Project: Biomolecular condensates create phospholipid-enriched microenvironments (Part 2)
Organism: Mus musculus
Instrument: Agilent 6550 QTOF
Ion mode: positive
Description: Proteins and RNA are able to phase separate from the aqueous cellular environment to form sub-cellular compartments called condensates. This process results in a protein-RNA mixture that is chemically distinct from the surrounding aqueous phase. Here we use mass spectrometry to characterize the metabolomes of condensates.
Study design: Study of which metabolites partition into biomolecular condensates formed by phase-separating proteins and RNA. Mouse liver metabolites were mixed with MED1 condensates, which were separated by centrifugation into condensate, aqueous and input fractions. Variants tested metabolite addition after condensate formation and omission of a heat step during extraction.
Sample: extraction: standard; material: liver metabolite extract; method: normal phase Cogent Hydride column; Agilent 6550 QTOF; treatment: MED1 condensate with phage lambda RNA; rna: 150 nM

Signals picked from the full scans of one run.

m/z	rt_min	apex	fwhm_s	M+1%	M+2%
208.2	1.46	3.2e5	6	-	-
771.6	1.46	1.4e5	5	53	-
254.2	1.46	1.0e5	8	-	-
211.2	1.46	8.6e4	4	-	-
163.1	1.46	6.3e4	5	-	-
321.3	1.46	5.2e4	6	-	-
424.3	1.46	4.5e4	11	-	-
272.2	1.46	4.5e4	7	-	-
224.2	1.46	4.4e4	7	-	-
210.2	1.46	4.2e4	8	-	-
703.7	1.46	4.0e4	8	51	-
226.2	1.48	2.1e6	7	15	-
228.2	1.48	1.5e6	7	14	-
675.7	1.48	1.2e6	9	48	13
209.2	1.48	2.6e5	5	7	-
444.4	1.48	1.7e5	9	-	-
191.1	1.48	1.3e5	7	-	-
173.1	1.48	1.1e5	7	-	-
399.2	1.48	9.7e4	6	-	-
242.2	1.48	8.5e4	12	-	-
193.2	1.48	7.1e4	5	-	-
242.2	1.48	5.7e4	7	-	-
95.1	1.48	4.5e4	18	-	-
431.4	1.48	3.9e4	7	-	-
354.3	1.49	7.4e5	3	23	5
310.3	1.49	1.6e5	8	-	-
415.2	1.49	1.4e5	11	25	-
412.4	1.49	5.8e4	4	-	-
673.7	1.49	5.8e4	9	47	-
410.4	1.49	5.4e4	4	39	-
369.3	1.49	5.0e4	6	-	-
212.2	1.49	4.6e4	8	-	-
364.3	1.49	4.2e4	4	-	-
336.3	1.51	2.2e6	4	6	-
352.3	1.51	1.6e6	7	13	-
432.2	1.51	7.2e4	10	28	-
319.3	1.51	5.4e4	4	-	-
387.2	1.52	8.0e5	6	24	4
404.2	1.52	3.7e5	6	25	4
334.3	1.52	9.9e4	7	34	-
348.3	1.52	7.7e4	7	30	-
445.2	1.52	6.9e4	7	29	-
337.3	1.54	5.0e5	6	-	-
448.4	1.54	5.3e4	4	-	-
308.3	1.54	4.1e4	9	35	-
400.3	1.54	4.0e4	4	42	-
368.3	1.56	2.1e5	10	27	-
297.2	1.56	5.2e4	6	28	-
422.4	1.56	5.0e4	6	16	-
298.3	1.56	5.0e4	6	-	-
370.3	1.57	4.2e5	7	25	6
331.1	1.57	1.8e5	19	10	18
400.3	1.57	6.7e4	5	25	-
296.3	1.57	6.5e4	5	-	-
269.2	1.57	5.6e4	10	25	-
384.3	1.57	5.5e4	12	-	-
269.2	1.57	5.3e4	12	27	-
353.2	1.57	4.9e4	16	-	-
283.2	1.57	4.4e4	11	30	-
492.4	1.57	4.4e4	4	-	-
311.3	1.57	4.0e4	14	-	-
372.3	1.59	2.6e5	5	23	-
350.3	1.59	1.7e5	8	26	-
394.4	1.59	1.5e5	6	31	8
256.2	1.59	1.1e5	6	-	-
377.3	1.59	5.3e4	6	-	-
297.3	1.59	5.1e4	12	28	-
299.3	1.59	4.5e4	9	-	-
123.1	1.59	4.4e4	14	-	-
280.3	1.61	1.5e5	6	24	-
386.3	1.61	1.5e5	10	26	15
380.3	1.61	4.2e4	5	28	-
458.3	1.61	3.9e4	5	-	-
229.2	1.62	1.8e5	6	-	-
382.0	1.62	1.1e5	14	14	-
466.4	1.62	9.9e4	5	33	-
193.2	1.62	5.1e4	11	-	-
384.0	1.62	4.5e4	13	-	-
89.1	1.62	4.3e4	6	-	-
286.2	1.62	4.0e4	8	-	-
452.4	1.64	4.9e4	5	33	-
283.1	1.64	4.7e4	10	-	-
401.2	1.64	4.5e4	6	-	-
272.2	1.64	4.4e4	11	-	-
438.4	1.66	3.0e5	5	25	3
214.2	1.66	1.3e5	6	15	-
388.3	1.66	5.2e4	6	-	-
251.0	1.67	6.0e5	9	3	-
181.0	1.67	2.2e5	4	-	-
424.4	1.67	1.0e5	4	13	-
59.1	1.67	9.9e4	8	-	-
283.3	1.67	9.1e4	9	-	-
654.3	1.67	8.2e4	45	37	-
198.1	1.67	7.4e4	4	-	-
502.4	1.67	5.1e4	4	-	-
239.1	1.67	4.9e4	4	-	-
279.1	1.67	4.8e4	5	-	-
482.4	1.69	3.4e5	4	10	5
510.4	1.69	1.4e5	4	32	-
244.2	1.69	1.2e5	4	-	-
